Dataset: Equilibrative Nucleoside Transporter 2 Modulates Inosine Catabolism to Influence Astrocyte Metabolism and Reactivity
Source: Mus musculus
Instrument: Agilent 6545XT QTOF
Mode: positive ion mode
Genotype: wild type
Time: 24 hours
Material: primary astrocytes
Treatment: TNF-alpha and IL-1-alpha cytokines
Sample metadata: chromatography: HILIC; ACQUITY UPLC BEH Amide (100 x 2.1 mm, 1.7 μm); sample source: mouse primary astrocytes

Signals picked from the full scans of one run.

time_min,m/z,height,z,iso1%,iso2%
6.05,116.071,8.2e3,1,7,-
6.10,482.270,1.6e3,-,-,-
6.11,189.134,1.7e3,-,-,-
6.15,484.975,3.4e3,1,12,-
6.19,262.051,2.8e3,-,-,-
6.21,613.160,1.8e5,1,17,6
6.22,651.114,6.8e3,1,19,13
6.23,635.140,8.1e3,1,20,8
6.25,98.097,5.7e3,-,-,-
6.25,127.123,4.4e3,-,-,-
6.27,227.223,2.9e4,-,-,-
6.28,139.123,3.7e3,1,14,-
6.29,301.152,1.6e3,-,-,-
6.33,483.991,1.4e3,-,-,-
6.36,112.051,2.7e3,-,-,-
6.40,130.086,3.4e3,1,10,-
6.41,375.224,5.1e3,1,14,-
6.43,189.160,1.9e4,1,9,-
6.46,523.997,3.0e3,1,12,-
6.57,260.197,1.2e4,1,12,-
6.58,242.642,2.9e3,2,30,-
6.64,218.150,3.4e3,1,12,-
6.65,118.086,2.3e3,-,-,-
6.73,228.226,2.9e3,-,-,-
6.74,84.081,7.1e4,1,4,-
6.75,144.103,9.2e4,1,6,-
6.75,161.129,2.3e4,1,7,-
6.75,72.081,1.9e4,1,10,-
6.80,112.112,2.4e3,-,-,-
6.83,246.182,1.2e5,1,6,1
6.86,261.174,1.3e4,-,-,-
6.87,141.138,4.3e3,-,-,-
6.90,173.074,2.0e3,-,-,-
6.91,158.165,8.5e3,-,-,-
6.96,230.187,6.2e3,-,-,-
6.97,129.139,5.5e3,-,-,-
6.98,357.250,9.4e3,1,17,-
6.98,142.086,4.0e3,-,-,-
6.99,215.223,1.5e4,-,-,-
7.10,146.165,3.6e3,-,-,-
7.11,89.108,5.0e3,-,-,-
7.12,175.144,2.4e3,-,-,-
7.12,298.187,2.0e3,-,-,-
7.20,369.249,2.5e3,1,19,-
7.39,115.123,1.8e3,-,-,-
7.39,216.226,1.6e3,-,-,-
7.62,998.301,4.1e3,-,-,-
7.62,998.502,2.7e3,-,-,-
7.62,1241.627,1.9e3,1,18,-
7.62,997.500,1.6e3,-,-,-
7.62,832.087,1.6e3,-,-,-
7.63,710.079,6.7e4,1,2,-
7.63,709.936,6.5e4,1,3,-
7.63,828.090,6.5e4,1,4,-
7.63,993.506,5.3e4,1,9,1
7.63,993.707,5.0e4,1,4,1
7.63,710.222,4.8e4,1,3,-
7.63,709.793,4.6e4,1,7,-
7.63,828.424,4.6e4,1,3,-
7.63,827.923,4.3e4,3,145,-
7.63,993.305,3.6e4,1,29,3
7.63,993.907,3.5e4,1,4,-
7.63,710.365,2.9e4,1,2,-
7.63,994.107,2.1e4,1,6,-
7.63,709.649,1.6e4,1,46,-
7.63,827.755,1.5e4,-,-,-
7.63,828.758,1.4e4,1,6,-
7.63,710.508,1.4e4,-,-,-
7.63,993.104,1.2e4,-,-,-
7.63,621.320,7.5e3,-,-,-
7.63,621.445,7.1e3,-,-,-
7.63,997.901,5.7e3,1,15,-
7.63,621.194,5.5e3,2,60,-
7.63,621.571,5.4e3,-,-,-
7.63,998.102,5.1e3,-,-,-
7.63,997.700,4.1e3,1,29,-
7.63,713.075,2.6e3,-,-,-
7.63,831.753,2.3e3,-,-,-
7.63,713.219,2.2e3,-,-,-
7.63,621.069,2.2e3,1,23,-
7.63,621.821,1.8e3,-,-,-
7.63,712.932,1.8e3,-,-,-
7.63,713.362,1.8e3,-,-,-
7.63,624.068,1.7e3,-,-,-
7.63,831.586,1.6e3,3,150,-
7.63,624.193,1.6e3,-,-,-
7.74,712.363,1.9e3,-,-,-
7.74,712.220,1.9e3,-,-,-
7.74,206.152,1.5e3,-,-,-
7.75,246.181,2.1e3,1,19,-
7.75,712.076,1.5e3,-,-,-
8.04,952.633,2.0e3,-,-,-
8.07,779.520,2.1e3,-,-,-
8.07,714.644,1.6e3,-,-,-
8.08,779.429,1.9e3,-,-,-
8.09,952.410,1.8e3,-,-,-
8.10,779.611,2.3e3,-,-,-
8.11,952.521,1.9e3,-,-,-
8.11,779.702,1.7e3,-,-,-
8.12,779.793,1.6e3,-,-,-
8.15,952.744,1.8e3,-,-,-
8.49,224.128,5.0e3,-,-,-
8.72,510.196,1.6e3,1,21,-
8.73,176.092,2.6e3,-,-,-
8.73,174.160,1.8e3,-,-,-
8.73,343.144,4.3e3,-,-,-
8.74,685.280,1.5e3,-,-,-
11.42,437.097,1.6e3,-,-,-
12.55,201.102,3.5e3,-,-,-
12.75,223.977,1.9e3,-,-,-
13.09,138.066,1.5e3,-,-,-
13.15,116.107,1.0e4,-,-,-
13.17,122.081,2.0e3,-,-,-
